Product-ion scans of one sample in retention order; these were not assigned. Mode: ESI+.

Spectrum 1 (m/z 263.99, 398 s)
M/Z: 173.0059; 178.9714; 222.9614; 235.9929; 240.9718; 241.1049
Relative intensity: 186; 144; 999; 43; 243; 157

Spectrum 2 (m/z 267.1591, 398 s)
M/Z: 93.0700; 95.0493; 95.0857; 99.0805; 105.0701; 107.0857; 109.0650; 109.1014; 111.0442; 119.0856; 121.1014; 123.0808; 133.1014; 135.1170; 145.1014; 147.0808; 147.1170; 149.0964; 151.0757; 161.0965; 161.1328; 163.1121; 165.0912; 173.0965; 181.1225; 189.1277; 191.1069; 193.0861; 207.1022; 207.1381; 209.1175; 213.1280; 221.1541; 231.1385; 249.1488; 267.1582
Relative intensity: 361; 142; 193; 173; 171; 201; 230; 589; 999; 253; 364; 125; 174; 161; 367; 153; 178; 129; 277; 130; 261; 243; 132; 499; 258; 431; 483; 289; 198; 377; 884; 255; 240; 269; 699; 436

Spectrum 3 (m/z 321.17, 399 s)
M/Z: 93.0702; 95.0494; 97.0649; 107.0856; 109.0648; 119.0858; 121.1012; 123.0807; 131.0852; 133.1016; 135.0804; 143.0861; 145.1014; 151.0757; 157.1015; 159.1173; 161.0960; 171.1172; 173.0967; 173.1326; 177.0911; 187.1120; 189.1268; 201.1278; 215.1076; 215.1433; 229.1229; 243.1382; 257.1538; 261.1481; 275.1645; 285.1484; 285.1852; 303.1587; 303.1954; 321.1686
Relative intensity: 136; 122; 111; 174; 173; 153; 126; 119; 110; 174; 146; 140; 137; 115; 125; 137; 183; 172; 137; 167; 115; 129; 117; 112; 137; 130; 130; 189; 258; 140; 226; 225; 140; 484; 125; 999

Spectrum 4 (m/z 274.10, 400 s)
M/Z: 166.9955; 168.9748; 173.0061; 182.9904; 251.0894
Relative intensity: 977; 143; 294; 999; 836

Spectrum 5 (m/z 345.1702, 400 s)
M/Z: 83.0858; 91.0545; 95.0493; 105.0701; 107.0857; 111.0806; 117.0702; 119.0858; 121.0649; 125.0962; 129.0701; 133.0651; 145.0651; 147.0807; 149.0602; 159.0808; 161.0602; 173.0601; 173.0963; 175.0756; 177.0550; 187.1119; 191.0704; 201.0550; 201.0914; 213.1281; 215.1072; 241.1227; 243.1017; 244.1097; 257.1534; 269.1184; 285.1486; 299.1638; 327.1596; 345.1701
Relative intensity: 438; 128; 185; 204; 264; 113; 123; 256; 147; 115; 418; 227; 227; 305; 105; 110; 142; 707; 129; 469; 999; 122; 108; 938; 162; 112; 596; 132; 358; 382; 106; 106; 959; 249; 929; 935

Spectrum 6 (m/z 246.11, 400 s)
M/Z: 109.1015; 154.9954; 157.0112; 158.9904; 173.0061; 174.9855; 197.1177; 222.9617; 223.0938; 241.1051; 246.1116
Relative intensity: 54; 154; 70; 53; 999; 72; 42; 61; 45; 410; 66

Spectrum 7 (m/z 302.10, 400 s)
M/Z: 176.9795; 182.9903; 194.9904; 261.0729; 279.0840; 302.1009
Relative intensity: 46; 652; 591; 46; 999; 47

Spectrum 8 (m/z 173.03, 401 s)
M/Z: 99.0033; 122.0193; 132.0037; 150.0143
Relative intensity: 113; 659; 210; 999

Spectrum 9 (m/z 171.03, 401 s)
M/Z: 78.9973; 97.0077; 120.0237; 130.0081; 148.0186
Relative intensity: 111; 779; 475; 589; 999

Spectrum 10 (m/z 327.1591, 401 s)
M/Z: 83.0858; 93.0701; 95.0493; 95.0857; 107.0858; 109.0652; 109.1012; 117.0702; 119.0859; 121.1014; 122.0729; 123.0804; 125.0964; 129.0699; 133.1018; 143.0855; 145.0651; 145.1012; 147.0805; 149.0603; 161.0600; 161.0965; 173.0601; 175.0755; 189.0544; 201.0550; 201.0908; 215.1076; 241.1228; 243.1019; 244.1096; 269.1184; 285.1489; 295.1462; 309.1275; 327.1594
Relative intensity: 100; 62; 68; 53; 81; 49; 49; 49; 77; 49; 58; 66; 48; 105; 71; 56; 53; 46; 56; 63; 85; 49; 290; 151; 67; 303; 55; 87; 50; 72; 110; 68; 419; 52; 62; 999

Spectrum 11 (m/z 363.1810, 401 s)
M/Z: 81.0702; 93.0702; 95.0492; 105.0701; 107.0855; 109.0649; 119.0858; 121.0652; 133.1015; 143.0856; 145.1013; 149.0601; 149.0962; 157.1021; 159.0816; 161.0962; 171.1171; 173.0963; 175.0759; 175.1125; 177.0555; 199.1122; 201.0538; 201.0919; 215.1072; 257.1537; 267.1374; 271.1697; 281.1539; 285.1486; 299.1642; 317.1750; 327.1595; 345.1325; 345.1706; 363.1796
Relative intensity: 131; 130; 218; 202; 181; 177; 206; 130; 143; 150; 166; 151; 138; 175; 130; 201; 159; 212; 139; 137; 152; 145; 145; 153; 225; 183; 132; 159; 145; 318; 381; 204; 419; 139; 668; 999

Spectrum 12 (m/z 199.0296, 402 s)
M/Z: 97.0076; 106.9919; 125.0025; 158.0029; 176.0134
Relative intensity: 190; 454; 999; 468; 253

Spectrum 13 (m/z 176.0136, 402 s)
M/Z: 78.9972; 97.0077; 106.9920; 125.0026; 148.0186; 158.0031; 166.0293; 176.0136
Relative intensity: 48; 256; 385; 999; 86; 229; 69; 155

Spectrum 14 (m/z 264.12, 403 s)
M/Z: 173.0060; 178.9714; 222.9615; 235.9930; 240.9719; 241.1050; 264.1211
Relative intensity: 201; 130; 999; 43; 240; 170; 90

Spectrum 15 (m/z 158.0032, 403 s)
M/Z: 78.9972; 97.0076; 106.9919; 125.0025
Relative intensity: 134; 449; 537; 999

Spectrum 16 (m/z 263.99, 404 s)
M/Z: 173.0060; 178.9714; 222.9615; 235.9930; 240.9719; 241.1049
Relative intensity: 185; 138; 999; 40; 237; 166

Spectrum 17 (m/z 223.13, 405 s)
M/Z: 166.9715; 176.9808; 178.9713; 194.9663; 196.9819; 199.9966; 223.1329
Relative intensity: 67; 49; 999; 169; 43; 44; 43

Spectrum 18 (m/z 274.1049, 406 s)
M/Z: 166.9954; 168.9746; 173.0060; 182.9903; 251.0892; 274.1054
Relative intensity: 875; 130; 267; 999; 763; 108

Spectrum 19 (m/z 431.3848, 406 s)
M/Z: 81.0702; 83.0858; 95.0857; 97.1012; 109.1014; 123.1168; 294.3153; 306.3155; 324.3262; 365.3533; 377.3536; 395.3640; 413.3745; 431.3851
Relative intensity: 102; 51; 130; 45; 96; 45; 48; 97; 215; 54; 128; 999; 582; 533

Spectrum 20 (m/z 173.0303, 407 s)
M/Z: 99.0033; 122.0193; 132.0036; 150.0143
Relative intensity: 115; 660; 211; 999

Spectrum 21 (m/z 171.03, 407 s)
M/Z: 78.9973; 97.0077; 120.0237; 130.0080; 148.0186
Relative intensity: 110; 753; 454; 572; 999

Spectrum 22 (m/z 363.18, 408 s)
M/Z: 81.0701; 93.0702; 95.0494; 95.0855; 105.0699; 107.0856; 109.0651; 109.1014; 119.0859; 121.1016; 131.0854; 133.1011; 135.0805; 145.1013; 149.0963; 157.1013; 161.0965; 171.1174; 173.0964; 181.1420; 183.1171; 215.1072; 243.1384; 253.1592; 257.1546; 271.1695; 281.1538; 285.1487; 299.1644; 303.1578; 317.1748; 327.1593; 340.1168; 345.1321; 345.1703; 363.1792
Relative intensity: 138; 162; 147; 179; 144; 130; 134; 144; 155; 147; 118; 138; 140; 157; 126; 176; 140; 143; 141; 134; 130; 120; 120; 134; 145; 181; 140; 129; 296; 179; 215; 227; 208; 115; 415; 999

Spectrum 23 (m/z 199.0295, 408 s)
M/Z: 78.9972; 97.0076; 106.9919; 125.0025; 158.0029; 176.0134
Relative intensity: 44; 192; 453; 999; 485; 256

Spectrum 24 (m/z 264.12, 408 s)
M/Z: 173.0060; 178.9714; 222.9614; 235.9929; 240.9718; 241.1049; 264.1207
Relative intensity: 222; 138; 999; 40; 233; 184; 92

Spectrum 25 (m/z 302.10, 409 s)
M/Z: 85.0286; 176.9795; 182.9904; 194.9903; 217.1021; 235.1130; 261.0923; 279.0829; 302.1008
Relative intensity: 149; 47; 664; 572; 187; 62; 346; 999; 46

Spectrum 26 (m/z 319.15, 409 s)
M/Z: 79.0545; 81.0703; 93.0702; 95.0495; 95.0856; 105.0701; 107.0857; 109.0651; 119.0860; 121.1014; 123.0806; 131.0859; 133.1012; 135.0809; 145.1019; 149.0966; 151.0758; 157.1017; 159.1173; 161.0963; 163.0754; 171.1169; 173.1330; 177.0915; 199.1123; 213.1280; 217.1226; 227.1429; 255.1384; 259.1325; 273.1486; 283.1337; 283.1702; 301.1432; 301.1798; 319.1526
Relative intensity: 83; 92; 86; 89; 106; 102; 96; 101; 126; 81; 77; 83; 82; 117; 103; 102; 94; 98; 83; 78; 93; 109; 79; 77; 75; 121; 94; 120; 159; 125; 160; 95; 78; 242; 177; 999

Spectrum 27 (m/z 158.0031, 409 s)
M/Z: 78.9972; 97.0076; 106.9919; 125.0024
Relative intensity: 132; 451; 531; 999

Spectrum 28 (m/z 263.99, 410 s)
M/Z: 173.0060; 178.9714; 222.9615; 235.9929; 240.9719; 241.1050
Relative intensity: 214; 142; 999; 42; 245; 182

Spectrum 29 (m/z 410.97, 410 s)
M/Z: 78.9407; 79.0215; 113.0599; 117.9640; 152.9330; 163.0160; 181.0265; 188.9097; 194.9434; 202.9253; 332.9519; 410.9665
Relative intensity: 190; 103; 101; 41; 189; 53; 233; 999; 41; 78; 409; 62

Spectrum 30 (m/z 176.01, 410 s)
M/Z: 78.9972; 97.0077; 106.9920; 125.0026; 148.0186; 158.0031; 166.0292; 176.0135
Relative intensity: 46; 255; 386; 999; 87; 229; 71; 154

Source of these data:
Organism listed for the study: Pseudonitzschia
Acquired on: Q-Exactive
Study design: Untargeted metabolomics of dissolved organic matter from cultures of five Pseudo-nitzschia species and from coastal seawater samples. Cultures were sampled as filtered (DOM) or unfiltered material, alongside culture medium and procedure blanks.
This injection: extract: unfiltered; setting: coastal seawater site; material: coastal seawater dissolved organic matter
Project: Pseudonitzschia Metabolomes
